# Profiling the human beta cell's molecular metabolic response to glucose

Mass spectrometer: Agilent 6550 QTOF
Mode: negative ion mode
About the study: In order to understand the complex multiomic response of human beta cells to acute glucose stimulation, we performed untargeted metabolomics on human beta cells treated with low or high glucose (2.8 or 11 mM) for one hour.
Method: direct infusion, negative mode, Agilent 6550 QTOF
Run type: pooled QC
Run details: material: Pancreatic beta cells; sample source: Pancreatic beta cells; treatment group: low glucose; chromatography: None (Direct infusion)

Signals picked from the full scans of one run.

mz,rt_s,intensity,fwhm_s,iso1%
511.001,13,1.2e4,4,-
469.013,14,1.2e4,4,-
385.167,14,1.2e4,6,-
258.060,14,1.2e4,5,-
599.114,15,1.1e4,4,-
264.909,15,1.1e4,4,-
757.250,15,1.1e4,4,-
241.217,15,1.1e4,19,-
206.945,15,1.0e4,5,-
477.186,15,1.0e4,5,-
348.884,15,9.9e3,4,-
866.583,15,1.2e4,6,-
774.600,15,1.0e4,4,-
167.036,15,9.2e3,18,-
323.066,16,1.1e4,5,-
482.078,16,1.1e4,5,-
305.975,16,8.6e3,5,-
145.050,16,7.1e3,5,-
540.051,17,1.3e4,7,-
173.081,17,1.1e4,17,-
694.957,17,8.5e3,11,-
644.958,17,8.3e3,12,-
162.942,17,7.4e3,9,-
894.941,17,6.9e3,7,-
97.931,18,1.1e4,13,-
297.242,18,8.7e3,17,-
544.964,18,8.4e3,18,-
293.197,18,7.9e3,16,-
606.072,18,7.0e3,5,-
850.609,18,6.9e3,6,-
263.987,18,6.6e3,7,-
171.066,18,5.8e3,6,-
238.948,18,1.2e4,14,-
344.091,18,1.1e4,5,-
794.948,18,9.6e3,11,-
269.247,18,9.4e3,18,-
137.035,18,7.4e3,9,-
377.306,18,6.8e3,16,-
101.924,18,6.7e3,12,-
185.154,18,6.0e3,16,-
